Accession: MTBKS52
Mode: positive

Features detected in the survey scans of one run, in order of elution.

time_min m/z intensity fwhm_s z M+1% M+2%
7.52 283.053 2.8e1 5 - - -
7.52 110.021 2.2e1 9 - - -
7.52 111.987 1.9e1 5 - - -
7.53 285.055 1.6e1 5 - - -
7.53 183.137 1.0e1 5 - - -
7.53 111.521 1.0e1 4 - - -
7.54 612.258 5.8e1 6 - - -
7.54 147.116 3.7e1 5 - - -
7.54 308.080 1.3e1 4 - - -
7.55 165.130 5.2e1 5 - - -
7.56 278.213 3.3e1 9 - - -
7.56 426.143 2.2e1 4 - - -
7.56 211.134 1.8e1 3 - - -
7.56 166.132 1.4e1 9 - - -
7.56 102.019 1.2e1 7 - - -
7.56 121.107 1.0e1 3 - - -
7.57 385.148 5.2e1 3 - - -
7.58 307.079 6.1e1 3 - - -
7.58 387.151 4.6e1 8 - - -
7.58 177.127 3.6e1 5 - - -
7.58 718.350 1.2e1 5 - - -
7.58 141.967 3.7e1 5 - - -
7.58 133.109 2.1e1 6 - - -
7.58 169.980 1.7e1 5 - - -
7.59 389.150 1.7e1 3 - - -
7.59 130.015 1.6e1 18 - - -
7.60 296.218 5.0e1 4 - - -
7.60 376.284 3.1e1 9 - - -
7.60 348.262 2.1e1 3 - - -
7.60 196.139 2.0e1 7 - - -
7.61 266.053 5.6e1 8 - - -
7.61 369.179 1.8e1 4 - - -
7.62 685.396 3.1e1 5 - - -
7.62 267.062 2.5e1 2 - - -
7.63 385.153 6.1e1 5 - - -
7.63 366.132 5.5e1 5 - - -
7.63 112.019 3.0e1 16 - - -
7.63 683.418 2.6e1 3 - - -
7.64 599.276 2.5e1 3 - - -
7.64 481.281 1.8e1 4 - - -
7.64 569.325 1.6e1 3 - - -
7.64 241.876 1.3e1 3 - - -
7.64 459.188 1.1e1 3 - - -
7.65 137.133 1.2e1 6 - - -
7.66 141.963 3.4e1 3 - - -
7.68 154.993 2.1e1 7 - - -
7.68 162.136 1.7e1 4 - - -
7.69 269.079 4.6e1 6 - - -
7.69 238.061 4.4e1 7 - - -
7.69 482.218 2.5e1 5 - - -
7.69 102.022 1.7e1 2 - - -
7.69 112.966 1.4e1 5 - - -
7.70 119.087 1.3e1 5 - - -
7.72 197.152 3.7e1 7 - - -
7.72 482.204 3.1e1 4 - - -
7.72 130.011 1.8e1 11 - - -
7.72 111.525 1.3e1 4 - - -
7.73 279.081 4.5e1 7 - - -
7.73 139.995 1.2e1 6 - - -
7.75 112.961 1.4e1 5 - - -
7.76 143.964 1.1e1 4 - - -
7.78 158.004 3.0e1 6 - - -
7.78 126.966 1.0e1 4 - - -
7.80 111.988 2.6e1 17 - - -
7.82 110.023 2.3e1 9 - - -
7.82 139.991 1.8e1 5 - - -
7.83 115.974 2.1e1 5 - - -
7.83 100.514 1.6e1 16 - - -
7.84 113.969 6.4e1 124 - - -
7.84 158.006 2.9e1 5 - - -
7.86 115.970 2.1e1 23 - - -
7.86 102.015 1.6e1 6 - - -
7.88 169.974 1.3e1 3 - - -
7.89 130.014 1.7e1 8 - - -
7.89 257.222 1.5e1 5 - - -
7.91 301.241 3.2e1 4 - - -
7.91 111.524 1.2e1 8 - - -
7.93 143.959 1.5e1 7 - - -
7.94 141.967 4.4e1 4 - - -
7.94 102.020 1.7e1 6 - - -
7.94 156.974 1.5e1 4 - - -
7.95 110.021 2.6e1 6 - - -
7.96 283.227 1.0e1 5 - - -
7.97 680.224 1.2e1 4 - - -
7.97 241.884 1.1e1 5 - - -
7.98 602.323 1.5e1 3 - - -
7.99 639.183 2.3e1 3 - - -
7.99 568.279 1.4e1 7 - - -
8.00 638.198 2.5e1 5 - - -
8.00 111.986 1.9e1 6 - - -
8.01 550.287 3.1e1 4 - - -
8.01 110.023 2.7e1 19 - - -
8.02 579.135 1.1e1 8 - - -
8.02 541.240 1.0e1 2 - - -
8.02 576.107 4.0e1 6 - - -
8.02 113.018 1.2e1 8 - - -
8.04 141.965 4.4e1 4 - - -
8.04 154.989 2.3e1 4 - - -
8.05 506.200 2.2e1 7 - - -
8.05 241.877 1.5e1 6 - - -
8.05 182.973 1.2e1 6 - - -
8.06 139.993 2.0e1 6 - - -
8.06 394.087 1.0e1 5 - - -
8.08 100.514 2.0e1 15 - - -
8.08 102.017 1.3e1 8 - - -
8.08 231.050 1.2e1 4 - - -
8.10 112.023 4.0e1 4 - - -
8.10 577.112 2.7e1 7 - - -
8.10 375.077 1.8e1 9 - - -
8.10 112.962 1.4e1 11 - - -
8.11 159.968 1.6e1 5 - - -
8.13 130.971 6.2e1 46 - - -
8.13 547.164 1.6e1 4 - - -
8.13 576.105 5.6e1 2 - - -
8.13 112.020 4.7e1 30 - - -
8.14 545.190 3.1e1 9 - - -
8.15 111.989 2.4e1 6 - - -
8.15 117.966 1.1e1 8 - - -
8.17 158.004 3.9e1 21 - - -
8.17 130.011 2.0e1 13 - - -
8.18 156.972 1.1e1 3 - - -
8.19 143.041 1.1e1 7 - - -
8.19 128.953 4.6e1 8 - - -
8.21 186.955 4.1e1 5 - - -
8.21 139.993 2.0e1 6 - - -
8.21 159.963 1.3e1 5 - - -
8.23 114.971 1.1e1 3 - - -
8.24 229.197 1.4e1 4 - - -
8.26 143.960 1.6e1 3 - - -
8.29 228.191 5.6e1 13 - - -
8.30 186.959 5.0e1 7 - - -
8.30 139.994 1.5e1 6 - - -
8.31 115.968 2.4e1 5 - - -
8.31 250.171 2.3e1 5 - - -
8.31 154.990 2.0e1 4 - - -
8.32 100.511 1.6e1 4 - - -
8.33 128.956 5.4e1 84 - - -
8.34 111.987 2.6e1 5 - - -
8.34 193.162 1.3e1 5 - - -
8.35 184.983 1.6e1 4 - - -
8.35 143.041 1.0e1 7 - - -
8.39 112.965 1.4e1 11 - - -
8.42 154.987 1.9e1 4 - - -
8.42 114.973 1.1e1 8 - - -
8.43 130.014 1.9e1 13 - - -
8.44 241.880 1.3e1 11 - - -
8.46 186.959 5.1e1 3 - - -
8.49 111.989 2.1e1 5 - - -
8.50 100.514 1.9e1 25 - - -
8.51 171.999 1.6e1 6 - - -
8.53 139.992 1.8e1 12 - - -
8.56 130.011 1.8e1 13 - - -
8.57 112.965 1.9e1 8 - - -
8.57 143.966 1.5e1 5 - - -
8.57 102.020 1.2e1 4 - - -
8.59 115.967 2.2e1 4 - - -
8.60 130.968 5.8e1 5 - - -
8.62 186.955 4.2e1 19 - - -
8.63 130.972 6.4e1 4 - - -
8.64 111.987 2.6e1 10 - - -
8.64 159.965 1.3e1 4 - - -
8.65 158.001 3.3e1 6 - - -
8.65 171.992 1.5e1 3 - - -
8.66 145.934 1.5e1 4 - - -
8.67 141.967 5.9e1 12 - - -
8.68 115.970 2.5e1 9 - - -
8.68 112.525 1.0e1 4 - - -
8.73 130.971 5.9e1 78 - - -
8.73 102.026 1.6e1 4 - - -
8.74 184.985 1.5e1 9 - - -
8.74 143.041 9.8e0 18 - - -
8.75 114.977 1.1e1 4 - - -
8.76 102.017 1.1e1 8 - - -
8.77 156.972 1.2e1 5 - - -
8.78 130.014 1.5e1 3 - - -
8.79 110.023 2.8e1 37 - - -
8.79 139.989 1.7e1 8 - - -
8.82 112.019 4.2e1 9 - - -
8.85 154.993 2.2e1 5 - - -
8.85 169.977 1.8e1 6 - - -
8.85 274.270 1.5e1 6 - - -
8.89 159.963 1.2e1 5 - - -
8.90 139.992 1.9e1 9 - - -
8.91 111.985 2.4e1 4 - - -
8.91 112.963 1.7e1 8 - - -
8.91 113.020 1.0e1 5 - - -
8.92 130.013 2.5e1 8 - - -
8.94 184.981 1.5e1 4 - - -
8.95 111.989 2.0e1 5 - - -
8.95 115.968 1.8e1 4 - - -
8.95 241.872 1.4e1 5 - - -
8.97 112.519 1.2e1 11 - - -
8.98 143.959 1.3e1 5 - - -
9.00 141.962 4.4e1 19 - - -
9.01 369.154 1.7e1 4 - - -
9.01 158.004 3.6e1 33 - - -
9.01 100.513 2.1e1 8 - - -
9.01 169.976 1.4e1 5 - - -
9.02 111.525 1.4e1 8 - - -
9.04 149.025 1.0e1 5 - - -
